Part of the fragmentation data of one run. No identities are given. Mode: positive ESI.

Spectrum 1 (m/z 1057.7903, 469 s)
0-5%: 124.9999; 258.1102; 346.3341
5-20%: 511.3894
50-100%: 104.1069; 184.0734; 529.3998

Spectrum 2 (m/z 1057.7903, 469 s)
0-5%: 530.3462
5-20%: 511.3672; 543.3674
20-50%: 632.4908
50-100%: 529.3367

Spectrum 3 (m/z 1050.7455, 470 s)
0-5%: 124.9999; 258.1100
5-20%: 504.3447; 511.3887
50-100%: 104.1068; 184.0733; 522.3553; 529.3991

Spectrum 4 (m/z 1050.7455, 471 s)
0-5%: 523.3265
5-20%: 504.3810; 511.4094; 536.4058; 543.4407
20-50%: 625.5022; 632.5223
50-100%: 522.3800; 529.3895

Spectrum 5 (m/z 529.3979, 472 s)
0-5%: 347.3357
5-20%: 105.1101; 512.3918
20-50%: 104.1068; 185.0770
50-100%: 184.0733

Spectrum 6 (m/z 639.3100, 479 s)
0-5%: 337.0232; 338.0273; 339.0286; 393.0860; 470.1203; 471.1229
5-20%: 394.0894; 395.0917; 526.1833; 639.3116
20-50%: 527.1864; 582.2468
50-100%: 583.2491

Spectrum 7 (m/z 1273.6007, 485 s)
5-20%: 337.0245; 349.2722; 352.7333; 393.0865; 406.4378; 469.0985; 631.4603; 781.4632; 844.7249; 1019.2855; 1020.7186
20-50%: 525.1759; 637.3063
50-100%: 581.2437

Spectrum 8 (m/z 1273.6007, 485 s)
0-5%: 469.1218
5-20%: 525.2260
20-50%: 581.2834
50-100%: 637.3289

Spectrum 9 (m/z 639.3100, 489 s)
0-5%: 337.0232; 338.0272; 339.0280; 393.0861; 470.1203; 471.1230
5-20%: 394.0893; 395.0915; 526.1831; 582.2462; 639.3116
20-50%: 527.1860
50-100%: 583.2488

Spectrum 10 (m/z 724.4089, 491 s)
0-5%: 472.2255; 692.9344
5-20%: 621.3622; 639.3024; 640.2559; 643.3652; 664.4722; 665.4860; 666.6091; 675.6865; 690.4791; 705.7641; 706.4431
50-100%: 637.3443

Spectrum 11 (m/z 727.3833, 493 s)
0-5%: 122.9515; 218.7444; 339.3389; 347.6540; 467.0586; 524.6588; 529.1674; 537.3071; 727.3851
5-20%: 525.1625; 557.2060
20-50%: 369.1819
50-100%: 613.2687; 669.3319

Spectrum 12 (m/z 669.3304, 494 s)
0-5%: 189.0314; 339.1720; 370.1862; 383.1987; 501.1443; 614.2764
5-20%: 181.0263; 245.0938; 283.1097
20-50%: 313.1204; 669.3326
50-100%: 369.1827; 557.2069; 613.2699

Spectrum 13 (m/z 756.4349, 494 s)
0-5%: 181.0260; 283.1093
5-20%: 313.1201
20-50%: 369.1824; 557.2062
50-100%: 613.2692; 669.3316

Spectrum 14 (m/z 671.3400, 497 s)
5-20%: 283.1096; 284.1130; 557.2066
20-50%: 181.0262; 313.1202; 314.1233; 371.1887; 558.2095; 559.2126
50-100%: 369.1826; 370.1861; 614.2721; 615.2753; 671.3363

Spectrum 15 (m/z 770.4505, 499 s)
0-5%: 342.9803; 491.2869; 532.3501; 610.4094; 650.4274; 670.4293; 683.4725; 710.3139; 711.2283; 712.7687; 726.2106
5-20%: 667.2396; 685.3122
50-100%: 669.3621

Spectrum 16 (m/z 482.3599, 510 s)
0-5%: 124.9997; 128.9537; 133.0858; 177.1131; 325.2109
5-20%: 167.9796; 184.0733
20-50%: 421.2089
50-100%: 104.1068; 482.3548

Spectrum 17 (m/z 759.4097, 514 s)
0-5%: 184.0732; 189.0308; 301.1567; 371.1979
5-20%: 241.0624; 245.0935; 701.3576
50-100%: 401.2081

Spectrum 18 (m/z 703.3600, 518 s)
0-5%: 191.0358; 302.1588; 346.1487
5-20%: 190.0348; 242.0658; 243.0682; 247.0990
20-50%: 189.0313; 241.0625; 245.0936; 246.0972
50-100%: 401.2085; 402.2123; 403.2148

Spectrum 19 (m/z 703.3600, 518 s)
0-5%: 188.9888; 241.0319; 245.0321; 246.0440; 371.1682; 372.1631; 647.3762
5-20%: 646.3041
20-50%: 403.1416
50-100%: 401.2410; 402.1751

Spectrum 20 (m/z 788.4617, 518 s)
0-5%: 184.0733; 189.0314; 301.1564; 371.1988
5-20%: 241.0623; 245.0936; 701.3571
50-100%: 401.2085

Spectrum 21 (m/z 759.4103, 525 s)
0-5%: 371.1953; 412.4965; 414.7489; 586.3533; 712.2653
5-20%: 184.0737; 241.0624; 701.3590
20-50%: 245.0937
50-100%: 401.2084

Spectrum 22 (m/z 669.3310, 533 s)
0-5%: 189.0313; 227.0468; 339.1718; 353.1870; 383.1984; 501.1431
5-20%: 181.0262; 245.0937; 283.1095
20-50%: 313.1201; 669.3317
50-100%: 369.1824; 557.2064; 613.2693

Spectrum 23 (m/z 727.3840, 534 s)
0-5%: 695.4135
5-20%: 546.5078; 624.3640; 641.7442; 644.7408; 645.5179; 667.4713; 668.5380; 675.9362; 688.5175; 691.5342; 709.4944
20-50%: 642.5321
50-100%: 669.4225

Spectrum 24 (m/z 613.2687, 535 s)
0-5%: 257.0578; 297.1253; 327.1358; 558.2068
5-20%: 181.0264; 189.0314; 227.0471; 245.0940; 283.1098; 501.1441
20-50%: 369.1828; 613.2696
50-100%: 313.1203; 557.2067

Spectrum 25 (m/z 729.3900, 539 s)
0-5%: 369.0969; 589.4117; 637.6113; 660.8843; 683.1934; 711.8632
5-20%: 267.0742; 613.1878; 614.3407; 647.5272; 669.5346
20-50%: 644.4125; 671.5138
50-100%: 670.4193

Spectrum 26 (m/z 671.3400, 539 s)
5-20%: 181.0261; 283.1095; 284.1125; 313.1202; 314.1234; 315.1257
20-50%: 369.1823; 371.1886; 558.2099; 559.2119; 614.2715
50-100%: 370.1860; 615.2751; 671.3369

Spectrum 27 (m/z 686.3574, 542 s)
5-20%: 299.3113; 343.2894; 344.2777
20-50%: 431.0839; 601.1996; 602.1461; 604.2143; 626.4558; 627.4713; 628.4730; 629.2733
50-100%: 605.1439; 668.5984; 669.4595

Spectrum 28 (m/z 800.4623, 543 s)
0-5%: 156.9159; 167.1184; 274.1215; 374.8516; 444.4652; 471.3016; 533.4949; 633.3771
5-20%: 128.9536; 164.9201; 184.0734; 715.3401
20-50%: 657.4369
50-100%: 132.1382

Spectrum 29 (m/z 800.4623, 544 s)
5-20%: 637.3483; 680.3448; 716.2680; 756.8358; 765.3071; 782.4240
20-50%: 523.2028; 657.4351; 718.3093; 719.2645; 740.4187; 741.4407; 742.4749
50-100%: 715.2631

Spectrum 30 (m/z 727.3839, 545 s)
5-20%: 305.3384; 377.2270; 501.4650; 503.3950; 526.5452; 589.4733; 643.4251; 670.2939; 691.0919
20-50%: 642.6423; 645.3624; 667.4595; 668.6582
50-100%: 669.5745

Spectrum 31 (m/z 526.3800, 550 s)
0-5%: 106.1107; 343.3118
5-20%: 105.1101; 508.3662
20-50%: 104.1068; 185.0770; 186.0777; 526.3774
50-100%: 184.0732

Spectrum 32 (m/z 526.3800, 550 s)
0-5%: 506.4095
5-20%: 185.0562; 186.0779
20-50%: 184.0585; 507.4060
50-100%: 508.3845

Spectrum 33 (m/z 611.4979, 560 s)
20-50%: 355.0462; 524.4996; 529.2563; 546.8099; 561.2167; 576.4955; 594.5710
50-100%: 356.1346; 473.2157; 526.5165; 551.2178; 553.4541; 579.4893; 593.5385

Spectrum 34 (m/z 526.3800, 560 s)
0-5%: 106.1104; 343.3102
5-20%: 105.1101; 508.3666
20-50%: 185.0770; 186.0777; 526.3771
50-100%: 104.1068; 184.0733

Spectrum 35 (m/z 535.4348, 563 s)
5-20%: 205.1588; 237.1853; 359.2932; 391.3222; 499.4142; 503.4098
20-50%: 115.0753; 143.0703; 467.3882
50-100%: 111.0439; 457.4040; 485.3986; 517.4249; 535.4408

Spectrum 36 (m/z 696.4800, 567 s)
0-5%: 309.3011; 392.8041; 612.2881; 635.2225; 636.6136; 678.2225
5-20%: 526.3409; 615.2079; 637.4343; 639.3290; 679.3431
20-50%: 611.2475
50-100%: 638.3339; 664.4080

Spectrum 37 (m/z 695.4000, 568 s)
0-5%: 93.0341; 99.1111; 207.1806; 237.8218; 456.5115; 568.7321
5-20%: 128.9535; 184.0732; 213.8832; 526.2894; 581.2731
20-50%: 695.3925
50-100%: 637.3609

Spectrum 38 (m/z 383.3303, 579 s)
0-5%: 165.1904; 229.1632; 239.2212; 327.2103; 355.3169
5-20%: 157.1456; 163.1833; 247.2950; 271.2247; 299.0878; 323.2011; 366.3703
50-100%: 365.2949; 383.3296

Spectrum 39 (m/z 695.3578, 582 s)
5-20%: 308.9361; 397.1503; 614.1396; 651.1753; 659.4557; 660.1500; 686.9496
20-50%: 613.3328; 635.3837; 663.5292; 664.7722; 677.3607; 683.4833
50-100%: 637.5198

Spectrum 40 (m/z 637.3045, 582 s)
0-5%: 363.1021
5-20%: 336.9864; 412.9612; 449.0661; 469.1105
20-50%: 525.1290
50-100%: 393.0213; 581.2264

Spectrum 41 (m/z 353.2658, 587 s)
5-20%: 123.1453; 149.1206; 211.2339; 294.0703; 295.1873; 336.2910
20-50%: 230.1928; 266.2555; 271.1484; 279.2338; 293.2580; 308.3841; 317.3328
50-100%: 335.3627

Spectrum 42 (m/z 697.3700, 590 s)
5-20%: 545.1673; 577.3804; 612.4763; 641.3750; 653.2684
20-50%: 611.7869; 613.1277; 614.5971; 638.4115; 679.2564; 680.4846
50-100%: 615.3157; 637.3458; 639.4527

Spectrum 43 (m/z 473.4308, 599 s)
5-20%: 292.8787; 305.0918; 308.8859; 316.2281; 340.0590; 357.1465; 368.7045; 391.2179
20-50%: 361.1571
50-100%: 104.9921; 128.9535; 219.1741; 315.2267; 417.2185

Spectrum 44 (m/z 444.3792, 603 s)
5-20%: 356.3869; 360.0734; 384.3327; 385.0919; 387.0435; 404.4092; 409.3183; 428.9784; 436.0374
20-50%: 359.1347; 363.0186; 386.2538; 426.4566
50-100%: 427.3911

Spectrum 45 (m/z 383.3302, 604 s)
5-20%: 135.1424; 157.0637; 163.1768; 171.1615; 247.2959; 271.2686; 299.2810; 301.2512; 303.2134; 323.1540; 325.1912; 347.2648; 355.3993
50-100%: 365.3665

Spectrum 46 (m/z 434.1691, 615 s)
5-20%: 415.3537; 417.2625
20-50%: 237.0555
50-100%: 385.0749

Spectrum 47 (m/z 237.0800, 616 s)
5-20%: 123.0992; 137.9940; 149.1186; 165.1188; 167.1261; 178.1303; 179.1371; 199.0545; 201.0944; 205.1457; 205.8126; 219.8562
20-50%: 177.2086
50-100%: 219.1526

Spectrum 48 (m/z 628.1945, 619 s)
5-20%: 385.4133; 547.1735; 571.1663; 609.5084
20-50%: 223.1331; 355.1367; 445.1307; 543.2419; 546.1677; 568.2543; 593.2407; 611.5312
50-100%: 371.0644; 610.5858

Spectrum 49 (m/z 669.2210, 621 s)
5-20%: 369.2524; 545.3666; 584.9315; 610.6357; 625.2031; 633.4020; 652.2209
20-50%: 584.0706; 587.1611; 609.1525; 611.4821; 637.5064; 651.2075
50-100%: 613.4247

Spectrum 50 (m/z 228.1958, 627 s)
0-5%: 109.1060; 151.0928
5-20%: 210.1819
20-50%: 175.1222
50-100%: 193.1208; 211.1421

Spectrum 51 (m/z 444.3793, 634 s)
5-20%: 179.1142; 388.1904
20-50%: 302.9249; 311.2537; 359.0882; 360.0187; 361.8692; 384.1068; 385.1028; 429.2239
50-100%: 362.9545; 386.3403; 426.3791; 427.3468

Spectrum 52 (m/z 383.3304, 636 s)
0-5%: 247.2476
5-20%: 157.1322; 213.1878; 239.2894; 253.1816; 257.2428; 271.2407; 301.1952; 323.2887; 324.3849; 325.3539; 327.1594
50-100%: 365.4184; 383.3279

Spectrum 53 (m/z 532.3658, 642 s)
5-20%: 369.0554; 391.1574; 403.4746; 448.2249; 450.2914; 451.0370; 472.2391; 473.1712; 496.5100; 497.5884
20-50%: 447.0205; 474.3074
50-100%: 514.3350; 515.3479

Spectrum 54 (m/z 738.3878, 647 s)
5-20%: 397.2458; 465.4379; 521.5096; 549.3777; 655.7094; 662.7645; 679.1834; 720.2664; 721.6685
20-50%: 678.2704
50-100%: 548.3217; 653.3270; 656.7021; 680.6238

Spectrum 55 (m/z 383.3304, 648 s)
5-20%: 149.1863; 157.0850; 163.1511; 239.2412; 247.2508; 253.2857; 257.3199; 271.2177; 309.2643; 323.2359; 325.2159; 327.2526; 366.2326
50-100%: 365.2661

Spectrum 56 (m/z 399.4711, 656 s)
0-5%: 255.1529; 301.1735; 341.2238; 382.3541; 383.3617
5-20%: 199.0337; 296.3401; 300.2097; 353.3684; 376.3738
20-50%: 381.2921
50-100%: 299.1107; 311.2903; 358.4175

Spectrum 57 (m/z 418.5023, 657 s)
0-5%: 377.3710; 401.3035
5-20%: 359.3831; 376.3249
50-100%: 358.3989

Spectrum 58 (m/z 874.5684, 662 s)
5-20%: 532.6673; 842.6952
20-50%: 577.5231; 601.4120; 790.1727; 814.1562; 815.6464; 831.2510; 856.5919; 857.7286
50-100%: 789.2592; 792.2227; 793.0325; 816.7772

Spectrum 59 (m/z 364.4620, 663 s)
5-20%: 270.9775; 277.2072; 278.9807; 280.0810; 282.0486; 301.2007; 305.1732; 307.0778; 308.2318; 323.2377; 329.1758
20-50%: 336.3312; 347.3457
50-100%: 346.3889

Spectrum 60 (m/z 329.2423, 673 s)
5-20%: 181.1024; 183.1387; 187.0706; 251.0801; 267.1978; 270.2769; 271.0710; 283.3456
20-50%: 237.1715; 246.9387; 253.0892; 255.1562; 269.2146
50-100%: 311.1775

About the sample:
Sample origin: Homo sapiens
Instrument: LTQ Velos ETD
Material: blood plasma
Method: LC-MS/MS lipidomics, positive mode
Clinical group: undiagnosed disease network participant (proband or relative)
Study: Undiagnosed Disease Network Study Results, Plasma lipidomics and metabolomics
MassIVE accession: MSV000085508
